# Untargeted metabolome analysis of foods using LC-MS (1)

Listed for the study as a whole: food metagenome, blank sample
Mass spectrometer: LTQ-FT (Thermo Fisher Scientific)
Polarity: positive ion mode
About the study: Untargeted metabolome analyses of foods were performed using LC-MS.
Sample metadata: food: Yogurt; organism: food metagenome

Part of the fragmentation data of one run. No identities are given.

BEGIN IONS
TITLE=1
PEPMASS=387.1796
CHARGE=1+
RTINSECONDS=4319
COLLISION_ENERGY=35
369.243 23
351.413 4
299.206 3
281.055 100
265.120 19
262.983 48
245.056 11
233.041 20
203.136 6
166.930 4
145.076 4
137.036 5
126.983 17
118.898 12
END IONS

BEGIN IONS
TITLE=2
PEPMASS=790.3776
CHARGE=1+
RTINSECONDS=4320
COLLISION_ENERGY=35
771.999 47
768.775 100
757.511 48
745.418 45
737.893 47
717.924 34
700.186 45
662.061 78
574.144 48
550.605 38
523.976 20
387.329 29
373.251 14
305.345 61
END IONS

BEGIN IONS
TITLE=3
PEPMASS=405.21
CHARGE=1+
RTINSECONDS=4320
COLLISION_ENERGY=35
388.020 100
356.294 7
355.311 4
318.305 2
END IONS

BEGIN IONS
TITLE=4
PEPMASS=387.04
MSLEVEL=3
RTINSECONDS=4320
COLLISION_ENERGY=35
369.367 11
327.304 6
281.107 98
265.124 35
262.938 100
245.143 6
232.904 9
221.160 8
173.087 8
157.056 9
145.071 5
137.215 5
127.086 20
119.046 8
END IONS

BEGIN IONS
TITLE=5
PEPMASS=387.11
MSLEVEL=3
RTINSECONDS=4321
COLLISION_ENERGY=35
369.241 16
281.594 7
280.988 100
265.195 31
263.087 63
244.912 4
232.967 12
221.156 10
197.050 3
185.057 5
145.056 27
126.971 14
119.095 12
110.937 4
END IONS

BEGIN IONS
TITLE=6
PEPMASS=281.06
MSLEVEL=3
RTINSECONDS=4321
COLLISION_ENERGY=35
263.074 100
233.127 7
214.480 18
201.385 3
145.031 9
137.009 3
127.023 8
119.001 31
108.824 8
97.050 10
90.993 3
81.039 3
END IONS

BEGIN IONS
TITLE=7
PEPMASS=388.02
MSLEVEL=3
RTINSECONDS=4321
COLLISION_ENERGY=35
343.879 52
282.018 50
281.028 100
266.113 50
265.225 27
263.956 75
263.087 25
245.995 94
233.016 29
185.242 14
173.899 16
158.467 26
126.976 20
118.942 49
END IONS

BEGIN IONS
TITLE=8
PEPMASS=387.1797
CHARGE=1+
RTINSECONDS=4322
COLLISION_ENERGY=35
369.191 37
351.152 2
281.110 100
265.091 30
263.008 72
245.100 14
232.997 19
202.971 6
144.917 10
136.887 2
126.956 23
118.973 14
END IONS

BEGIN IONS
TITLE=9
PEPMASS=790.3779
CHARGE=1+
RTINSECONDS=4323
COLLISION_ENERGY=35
764.321 100
752.202 9
741.191 76
739.657 54
694.890 11
610.192 14
505.450 63
461.872 8
406.060 26
386.342 40
381.061 22
END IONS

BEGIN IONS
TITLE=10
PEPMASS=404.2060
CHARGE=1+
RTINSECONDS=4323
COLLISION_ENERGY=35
388.175 100
387.432 16
356.273 3
267.186 2
END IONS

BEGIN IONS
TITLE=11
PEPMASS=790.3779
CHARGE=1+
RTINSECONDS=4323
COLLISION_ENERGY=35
611.744 100
610.595 30
582.958 69
550.401 92
539.546 59
END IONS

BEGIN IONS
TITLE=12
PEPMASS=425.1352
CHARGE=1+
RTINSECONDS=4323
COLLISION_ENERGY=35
407.286 100
389.348 29
379.259 55
366.418 24
365.337 72
360.315 34
351.145 21
347.100 22
325.134 28
307.042 23
252.254 27
245.292 23
237.165 31
171.216 31
END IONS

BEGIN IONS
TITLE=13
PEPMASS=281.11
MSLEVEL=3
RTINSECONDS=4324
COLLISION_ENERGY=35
263.051 100
245.101 5
232.780 11
215.176 2
214.489 9
185.027 3
144.855 9
137.050 17
126.973 16
119.037 54
109.012 3
96.939 16
91.097 2
END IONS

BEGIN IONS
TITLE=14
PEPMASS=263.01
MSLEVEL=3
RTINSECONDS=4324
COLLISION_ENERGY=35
250.213 6
245.029 100
232.862 10
137.075 10
127.051 33
118.912 70
109.024 12
91.035 3
80.195 4
END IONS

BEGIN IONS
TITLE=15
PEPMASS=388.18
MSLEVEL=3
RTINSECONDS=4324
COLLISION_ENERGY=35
370.152 21
343.631 11
282.031 100
281.155 97
266.171 32
265.143 11
264.096 18
262.971 33
234.012 20
173.912 10
146.044 22
137.258 10
127.246 44
119.047 31
END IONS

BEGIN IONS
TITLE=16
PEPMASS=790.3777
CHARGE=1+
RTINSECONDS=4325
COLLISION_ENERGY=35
778.127 80
772.426 17
757.293 100
623.827 41
602.215 64
530.128 80
441.068 65
403.927 57
361.980 22
END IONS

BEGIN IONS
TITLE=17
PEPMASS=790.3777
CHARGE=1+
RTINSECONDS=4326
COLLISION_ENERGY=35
771.834 97
755.888 72
658.661 48
427.135 100
END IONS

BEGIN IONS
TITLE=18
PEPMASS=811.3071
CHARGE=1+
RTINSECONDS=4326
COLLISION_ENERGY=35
778.822 66
768.233 42
765.170 17
756.190 9
637.928 62
592.362 16
575.699 16
469.342 13
425.048 15
373.131 100
291.353 57
END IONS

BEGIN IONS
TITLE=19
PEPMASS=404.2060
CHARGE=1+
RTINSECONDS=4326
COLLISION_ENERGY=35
387.990 100
356.132 5
END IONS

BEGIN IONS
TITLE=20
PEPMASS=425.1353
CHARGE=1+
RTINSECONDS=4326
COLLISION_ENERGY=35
416.654 14
408.105 13
407.079 100
389.372 33
380.901 19
367.279 20
365.811 23
365.186 15
341.077 14
327.311 28
323.378 14
298.331 15
283.225 22
217.114 24
END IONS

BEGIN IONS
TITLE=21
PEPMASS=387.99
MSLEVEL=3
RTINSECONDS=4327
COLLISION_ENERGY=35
370.326 27
369.610 10
353.029 12
282.055 71
280.754 49
265.192 9
263.865 100
234.248 14
232.836 24
224.011 16
215.720 38
208.836 17
127.950 15
126.933 24
END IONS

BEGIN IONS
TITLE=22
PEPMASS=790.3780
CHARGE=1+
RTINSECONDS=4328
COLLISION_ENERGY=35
773.239 26
772.531 17
748.379 18
720.829 100
703.213 19
670.515 38
655.572 38
622.209 32
617.812 17
589.549 57
566.737 29
544.052 26
335.182 21
329.206 23
END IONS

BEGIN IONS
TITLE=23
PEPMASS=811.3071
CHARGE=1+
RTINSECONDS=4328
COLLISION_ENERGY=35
803.551 10
794.351 18
784.219 46
767.685 47
737.503 13
696.397 24
693.538 24
667.395 52
638.819 30
443.337 26
425.237 8
412.293 100
363.022 16
END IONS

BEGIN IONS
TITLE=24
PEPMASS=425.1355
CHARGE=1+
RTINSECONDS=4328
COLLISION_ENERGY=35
407.289 100
406.432 64
391.338 8
389.813 23
388.659 9
366.817 9
366.137 47
365.160 41
302.050 14
293.118 24
280.142 14
271.143 8
263.021 34
250.794 11
END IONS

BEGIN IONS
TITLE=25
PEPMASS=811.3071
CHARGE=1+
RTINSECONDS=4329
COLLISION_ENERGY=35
795.272 19
793.662 100
778.116 26
758.220 6
741.830 20
730.629 17
692.114 10
675.657 19
359.741 9
END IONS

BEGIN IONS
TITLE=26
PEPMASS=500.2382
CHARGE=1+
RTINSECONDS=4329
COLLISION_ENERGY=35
483.410 26
482.502 55
481.754 98
465.231 36
464.193 40
450.806 40
440.263 28
433.322 23
387.082 100
380.934 18
341.366 70
315.262 79
300.247 46
261.043 42
END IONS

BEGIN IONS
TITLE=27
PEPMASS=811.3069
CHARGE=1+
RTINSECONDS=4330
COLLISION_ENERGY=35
793.529 17
792.235 100
746.698 51
737.178 25
683.400 20
652.410 16
650.051 33
561.188 16
551.160 99
528.567 18
527.667 33
518.373 25
510.959 70
365.163 29
END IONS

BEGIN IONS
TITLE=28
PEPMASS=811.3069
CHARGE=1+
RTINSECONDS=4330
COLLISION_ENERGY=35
794.484 76
790.676 65
781.273 65
776.535 100
752.058 81
688.686 17
680.702 25
597.639 57
588.988 44
539.478 45
538.328 13
425.897 14
251.270 48
END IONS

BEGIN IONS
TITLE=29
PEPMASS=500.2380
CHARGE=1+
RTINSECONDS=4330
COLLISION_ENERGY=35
494.795 100
483.206 88
482.096 15
467.548 80
442.067 28
433.524 22
393.432 19
387.352 45
351.072 19
347.310 10
321.241 32
313.971 51
296.131 31
246.208 24
END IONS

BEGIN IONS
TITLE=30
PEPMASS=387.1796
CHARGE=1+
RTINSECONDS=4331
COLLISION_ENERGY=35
370.139 30
282.177 100
281.108 79
266.220 19
265.218 21
264.158 32
262.992 69
233.027 11
216.151 9
204.145 18
144.995 12
137.978 10
127.074 18
118.986 15
END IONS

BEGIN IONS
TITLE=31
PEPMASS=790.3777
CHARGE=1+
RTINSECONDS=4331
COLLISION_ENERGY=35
777.272 55
774.603 23
761.063 47
756.484 23
730.445 23
708.543 70
652.692 100
638.472 54
470.212 90
375.316 21
355.359 60
END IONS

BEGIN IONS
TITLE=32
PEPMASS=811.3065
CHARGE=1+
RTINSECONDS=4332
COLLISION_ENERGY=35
793.323 100
576.579 53
END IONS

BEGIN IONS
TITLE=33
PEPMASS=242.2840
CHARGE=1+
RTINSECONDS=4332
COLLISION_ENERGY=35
229.958 15
225.024 12
224.126 100
213.809 3
212.035 3
205.961 2
200.111 13
181.969 7
172.182 6
146.111 5
84.935 62
72.002 4
END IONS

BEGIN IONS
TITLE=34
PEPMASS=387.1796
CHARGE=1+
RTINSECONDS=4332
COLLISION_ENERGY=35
371.349 10
352.146 16
282.201 92
281.186 100
266.169 27
265.217 24
264.140 40
263.049 53
245.096 10
234.148 28
233.096 21
203.059 14
126.946 23
118.966 22
END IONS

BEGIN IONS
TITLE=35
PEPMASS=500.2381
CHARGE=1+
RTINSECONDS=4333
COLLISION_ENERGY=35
483.360 22
482.691 25
482.049 88
464.236 16
458.772 33
451.003 15
447.147 10
429.452 14
415.179 11
401.130 16
387.098 68
379.801 100
319.842 17
301.114 19
END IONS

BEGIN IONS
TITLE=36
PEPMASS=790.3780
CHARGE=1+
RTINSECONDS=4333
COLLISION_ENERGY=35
786.938 25
774.259 17
773.396 9
755.906 100
751.662 18
747.429 23
685.476 42
672.500 55
651.303 45
611.778 18
END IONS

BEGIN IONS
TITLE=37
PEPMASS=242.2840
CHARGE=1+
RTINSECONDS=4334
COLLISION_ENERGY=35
225.092 25
224.068 51
216.147 10
123.025 39
84.929 100
83.025 12
70.922 36
END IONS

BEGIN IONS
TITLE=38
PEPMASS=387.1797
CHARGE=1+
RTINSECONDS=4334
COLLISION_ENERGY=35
371.122 17
370.289 42
339.342 11
326.725 13
282.144 100
281.065 60
266.207 11
265.140 29
264.203 60
263.069 68
233.084 16
144.952 20
127.015 41
118.947 18
END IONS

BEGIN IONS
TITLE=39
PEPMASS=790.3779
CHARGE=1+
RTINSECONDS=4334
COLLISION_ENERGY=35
668.391 100
631.009 49
593.891 55
END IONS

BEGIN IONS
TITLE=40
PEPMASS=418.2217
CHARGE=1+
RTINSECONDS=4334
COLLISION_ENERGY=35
401.328 2
388.186 100
387.302 49
370.316 7
369.380 4
282.178 8
281.117 5
END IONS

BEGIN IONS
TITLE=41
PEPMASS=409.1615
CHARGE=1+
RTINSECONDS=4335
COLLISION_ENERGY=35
394.168 17
391.335 45
390.448 48
380.106 6
379.176 16
373.193 6
372.364 11
345.281 5
313.177 7
295.722 5
290.306 7
289.225 100
258.077 7
223.071 7
END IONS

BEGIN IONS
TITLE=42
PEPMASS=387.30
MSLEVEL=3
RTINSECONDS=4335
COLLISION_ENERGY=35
281.136 100
265.289 4
263.004 39
245.411 4
233.225 6
216.759 2
203.347 2
172.044 3
142.832 2
126.979 10
118.970 6
END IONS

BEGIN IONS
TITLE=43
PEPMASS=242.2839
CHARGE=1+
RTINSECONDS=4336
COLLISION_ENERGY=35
224.182 36
178.086 9
166.127 12
163.173 4
156.073 2
144.117 3
84.970 100
81.035 3
70.977 83
END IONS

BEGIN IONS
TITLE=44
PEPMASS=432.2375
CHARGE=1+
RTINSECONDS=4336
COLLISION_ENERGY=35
415.226 4
414.153 2
401.289 4
387.221 100
280.990 7
267.068 11
265.239 2
263.250 6
144.968 3
END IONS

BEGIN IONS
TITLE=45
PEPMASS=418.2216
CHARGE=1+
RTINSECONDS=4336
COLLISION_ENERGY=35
401.343 2
388.139 100
387.105 52
370.324 6
369.247 2
282.004 4
281.028 6
268.094 3
264.202 2
END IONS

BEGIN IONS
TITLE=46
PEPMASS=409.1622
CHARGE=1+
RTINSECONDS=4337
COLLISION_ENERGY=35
393.444 8
392.375 27
391.396 58
390.385 61
373.302 8
371.453 10
368.207 12
364.121 12
317.250 22
304.366 14
299.192 16
290.297 18
289.189 100
201.017 15
END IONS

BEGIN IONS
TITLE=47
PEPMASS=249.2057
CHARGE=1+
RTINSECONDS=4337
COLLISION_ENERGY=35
230.989 12
221.225 4
175.066 5
172.966 100
117.085 9
114.860 27
100.977 8
END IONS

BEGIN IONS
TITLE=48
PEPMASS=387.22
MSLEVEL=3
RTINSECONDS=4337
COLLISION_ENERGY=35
281.019 53
265.323 19
263.079 100
245.123 7
232.821 15
214.863 14
145.010 25
143.293 15
127.101 13
END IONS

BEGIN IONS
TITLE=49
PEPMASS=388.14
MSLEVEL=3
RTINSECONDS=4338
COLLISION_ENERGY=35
370.025 11
282.103 100
281.048 32
266.050 16
265.055 20
264.047 51
263.131 43
245.104 15
221.889 8
203.346 11
137.810 10
126.963 25
120.069 7
119.243 11
END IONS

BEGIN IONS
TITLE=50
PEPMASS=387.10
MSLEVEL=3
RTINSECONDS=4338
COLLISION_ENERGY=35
369.300 50
332.064 59
281.092 100
265.178 56
263.098 86
245.041 22
233.042 72
158.607 25
144.735 13
137.553 16
126.895 24
END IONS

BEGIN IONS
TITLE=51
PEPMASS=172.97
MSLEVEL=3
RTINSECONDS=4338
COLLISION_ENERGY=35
164.891 33
116.937 100
114.917 70
114.274 5
105.198 7
98.891 5
58.958 10
END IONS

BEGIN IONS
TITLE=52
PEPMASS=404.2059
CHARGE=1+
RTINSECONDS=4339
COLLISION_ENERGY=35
387.055 100
355.203 3
END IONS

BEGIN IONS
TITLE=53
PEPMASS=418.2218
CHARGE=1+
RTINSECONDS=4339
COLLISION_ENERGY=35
387.111 100
369.208 8
281.099 7
267.085 5
END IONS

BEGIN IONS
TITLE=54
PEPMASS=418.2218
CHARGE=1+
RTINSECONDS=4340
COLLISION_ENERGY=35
388.187 100
387.156 39
370.217 6
282.110 4
280.997 6
268.059 5
263.002 2
END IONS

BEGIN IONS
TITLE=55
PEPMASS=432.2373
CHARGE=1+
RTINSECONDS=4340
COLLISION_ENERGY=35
415.235 2
414.061 2
387.203 100
369.300 5
280.994 11
267.007 4
263.094 2
END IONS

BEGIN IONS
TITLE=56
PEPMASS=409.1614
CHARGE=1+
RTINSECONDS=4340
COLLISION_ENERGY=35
392.159 54
390.764 59
372.226 23
363.340 17
349.219 15
337.051 33
323.288 28
314.745 66
294.355 15
289.109 38
274.309 31
231.229 80
146.953 100
END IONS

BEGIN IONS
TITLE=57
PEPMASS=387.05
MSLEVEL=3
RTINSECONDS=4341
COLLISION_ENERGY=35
369.179 5
294.874 3
281.129 100
265.233 38
262.948 52
245.166 29
232.988 25
203.039 6
157.097 3
144.942 5
126.910 10
119.043 5
END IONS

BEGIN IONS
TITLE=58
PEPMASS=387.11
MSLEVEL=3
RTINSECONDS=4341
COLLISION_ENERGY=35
369.246 8
281.074 100
265.201 20
263.082 50
247.366 4
245.057 17
233.033 20
214.675 8
202.878 4
144.968 10
137.129 4
126.992 20
119.013 11
95.943 3
END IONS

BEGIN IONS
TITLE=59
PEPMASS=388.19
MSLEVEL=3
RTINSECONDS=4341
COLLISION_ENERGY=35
295.095 9
284.328 19
282.198 89
281.079 51
265.722 38
264.032 100
263.183 44
245.371 27
244.712 11
172.934 20
130.031 16
127.860 10
126.799 38
121.845 12
END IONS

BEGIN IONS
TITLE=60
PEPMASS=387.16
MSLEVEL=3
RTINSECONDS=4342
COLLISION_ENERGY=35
369.259 35
281.275 100
265.209 43
263.038 53
246.881 16
233.123 6
172.898 5
144.958 11
127.089 37
117.542 18
END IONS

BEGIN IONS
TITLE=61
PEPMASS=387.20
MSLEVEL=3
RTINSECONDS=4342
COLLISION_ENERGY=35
368.858 13
281.083 100
265.078 92
263.022 74
233.060 35
223.103 10
126.877 16
END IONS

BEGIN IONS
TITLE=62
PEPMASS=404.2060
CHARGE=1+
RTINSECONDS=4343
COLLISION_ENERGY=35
387.052 100
355.336 4
END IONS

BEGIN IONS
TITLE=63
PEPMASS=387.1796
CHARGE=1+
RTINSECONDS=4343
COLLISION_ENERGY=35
369.292 27
368.309 6
341.163 5
295.132 4
281.059 100
265.157 22
263.037 59
245.079 10
233.057 21
203.070 4
145.025 7
137.085 5
126.989 16
118.886 7
END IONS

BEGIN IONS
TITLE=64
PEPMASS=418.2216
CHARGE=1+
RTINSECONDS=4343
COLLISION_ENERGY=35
387.190 100
369.215 7
281.123 6
267.049 4
END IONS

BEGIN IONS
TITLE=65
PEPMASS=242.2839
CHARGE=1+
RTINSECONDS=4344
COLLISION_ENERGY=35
225.900 3
225.060 100
222.165 7
212.995 9
202.006 7
199.167 8
183.170 8
162.987 4
153.028 2
145.186 6
109.009 3
99.135 5
84.983 18
76.913 4
END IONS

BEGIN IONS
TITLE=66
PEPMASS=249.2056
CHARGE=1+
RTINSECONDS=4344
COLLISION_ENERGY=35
231.110 15
174.895 6
173.040 100
116.874 9
114.901 31
END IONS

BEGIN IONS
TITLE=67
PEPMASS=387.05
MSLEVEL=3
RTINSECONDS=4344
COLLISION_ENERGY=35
369.313 26
368.415 7
283.557 4
281.073 100
265.138 41
262.872 53
245.237 20
232.960 9
228.084 9
202.973 5
172.864 10
145.213 8
127.015 21
119.055 19
END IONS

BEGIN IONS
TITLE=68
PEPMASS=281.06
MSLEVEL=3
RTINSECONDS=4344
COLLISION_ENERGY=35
263.061 100
233.122 24
221.059 38
202.685 15
145.035 23
136.958 41
127.071 37
118.900 74
91.094 7
84.475 13
END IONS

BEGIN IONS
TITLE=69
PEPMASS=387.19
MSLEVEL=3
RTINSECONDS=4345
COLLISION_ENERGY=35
369.378 10
368.702 2
281.066 100
265.282 31
263.024 67
245.048 11
233.036 29
223.113 3
221.169 4
202.932 5
144.930 9
137.016 8
126.985 32
119.125 12
END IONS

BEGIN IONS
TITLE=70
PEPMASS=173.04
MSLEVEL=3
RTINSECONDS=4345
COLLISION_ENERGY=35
116.848 100
114.907 81
114.061 4
98.892 16
58.669 13
END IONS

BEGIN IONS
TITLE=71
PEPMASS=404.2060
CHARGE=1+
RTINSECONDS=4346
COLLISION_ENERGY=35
386.996 100
369.022 3
355.201 7
337.178 3
END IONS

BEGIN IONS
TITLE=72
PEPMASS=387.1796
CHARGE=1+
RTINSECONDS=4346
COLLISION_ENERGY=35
369.274 36
368.428 19
355.133 5
351.287 7
299.137 6
281.042 100
265.223 19
263.034 78
244.936 11
233.072 27
203.111 9
145.006 10
127.000 17
118.889 11
END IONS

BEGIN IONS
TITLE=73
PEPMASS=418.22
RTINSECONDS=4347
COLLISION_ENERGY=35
387.190 100
369.181 13
280.926 7
266.835 6
END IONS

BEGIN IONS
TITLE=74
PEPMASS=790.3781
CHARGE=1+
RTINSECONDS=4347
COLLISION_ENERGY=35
773.167 16
772.256 100
771.431 100
729.535 27
700.122 43
619.434 25
574.043 13
529.031 25
468.871 35
374.039 27
258.053 17
227.092 22
END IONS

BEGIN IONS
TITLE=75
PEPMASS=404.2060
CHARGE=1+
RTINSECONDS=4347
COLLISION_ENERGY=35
388.234 100
387.086 14
356.245 9
355.217 4
338.352 5
END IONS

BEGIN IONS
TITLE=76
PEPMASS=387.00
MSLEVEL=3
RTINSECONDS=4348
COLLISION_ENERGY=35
369.260 18
289.697 6
280.978 64
262.998 100
244.967 24
242.148 6
239.837 2
232.809 8
223.295 11
136.938 8
127.072 11
118.823 7
108.899 5
END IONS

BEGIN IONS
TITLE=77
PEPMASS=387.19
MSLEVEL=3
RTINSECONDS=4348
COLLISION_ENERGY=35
369.303 18
281.119 100
265.097 27
262.888 68
233.011 14
214.688 8
150.665 6
144.878 15
137.003 15
126.882 22
119.126 17
END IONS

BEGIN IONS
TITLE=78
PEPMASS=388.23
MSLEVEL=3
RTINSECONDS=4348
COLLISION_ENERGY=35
281.244 36
263.095 27
245.192 9
241.974 17
216.933 16
145.062 15
136.934 9
128.029 100
118.974 9
END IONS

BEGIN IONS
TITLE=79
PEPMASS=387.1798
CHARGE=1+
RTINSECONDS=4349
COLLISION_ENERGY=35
369.395 60
351.328 7
343.699 7
338.417 8
293.270 6
281.051 100
277.320 9
265.121 20
263.120 29
245.060 11
233.042 21
145.126 8
126.954 33
118.896 15
END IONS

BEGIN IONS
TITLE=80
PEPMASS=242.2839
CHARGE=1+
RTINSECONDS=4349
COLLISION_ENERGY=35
225.057 100
215.084 6
207.086 7
201.886 2
189.158 4
172.021 2
171.028 3
164.885 6
157.093 3
142.933 10
141.031 3
126.886 3
84.968 8
72.035 4
END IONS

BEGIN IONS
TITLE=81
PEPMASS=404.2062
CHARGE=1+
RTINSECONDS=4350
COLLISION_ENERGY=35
387.972 100
386.343 7
369.124 4
359.293 2
356.275 24
338.275 7
337.230 5
328.037 4
326.994 3
281.337 4
END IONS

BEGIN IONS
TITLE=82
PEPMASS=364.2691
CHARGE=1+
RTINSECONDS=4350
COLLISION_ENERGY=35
347.104 96
346.013 100
333.252 27
328.903 25
328.190 19
323.071 26
308.010 9
305.209 82
277.957 10
229.113 25
203.196 14
183.168 13
151.127 12
145.103 14
END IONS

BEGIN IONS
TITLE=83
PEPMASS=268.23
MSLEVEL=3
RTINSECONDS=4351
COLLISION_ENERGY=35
252.182 8
212.067 100
END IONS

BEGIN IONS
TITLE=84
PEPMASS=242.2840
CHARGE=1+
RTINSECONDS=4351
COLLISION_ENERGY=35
227.075 8
225.098 100
207.010 27
197.078 25
181.015 6
179.933 7
179.211 10
173.038 12
120.976 8
108.927 10
86.035 20
84.934 71
71.882 15
71.080 70
END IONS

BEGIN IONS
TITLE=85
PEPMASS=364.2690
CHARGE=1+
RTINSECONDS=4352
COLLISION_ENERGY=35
347.258 95
346.370 70
328.842 33
327.690 11
317.116 10
315.187 9
305.154 100
278.331 12
277.107 11
259.314 10
159.073 9
153.072 11
139.020 18
121.123 14
END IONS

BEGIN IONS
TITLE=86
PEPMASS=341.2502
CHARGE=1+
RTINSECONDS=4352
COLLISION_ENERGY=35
323.273 100
313.365 3
305.365 4
295.033 2
247.304 4
187.068 3
END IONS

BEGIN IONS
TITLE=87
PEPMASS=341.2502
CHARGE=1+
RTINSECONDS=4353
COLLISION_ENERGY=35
325.244 100
307.351 3
END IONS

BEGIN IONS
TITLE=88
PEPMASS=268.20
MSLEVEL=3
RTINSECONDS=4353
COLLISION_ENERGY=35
252.002 5
212.137 100
END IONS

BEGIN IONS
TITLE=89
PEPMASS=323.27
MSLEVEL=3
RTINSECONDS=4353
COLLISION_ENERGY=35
305.327 100
277.488 22
267.356 23
247.304 49
245.455 25
239.389 15
197.106 27
183.117 23
176.996 18
171.160 18
169.160 22
165.050 12
163.328 16
108.992 11
END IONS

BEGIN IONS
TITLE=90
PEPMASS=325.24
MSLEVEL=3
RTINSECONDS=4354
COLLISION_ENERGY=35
307.257 100
302.507 8
289.438 8
279.063 6
269.328 6
247.268 30
225.122 5
211.195 6
199.209 8
171.201 7
156.677 6
155.061 7
151.134 6
109.041 7
END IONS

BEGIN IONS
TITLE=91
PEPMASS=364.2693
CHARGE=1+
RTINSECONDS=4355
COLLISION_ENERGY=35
347.237 79
346.056 77
329.147 27
328.309 15
306.103 7
304.996 100
295.338 9
219.251 10
203.117 6
193.128 7
149.049 11
145.129 9
131.169 7
114.946 6
END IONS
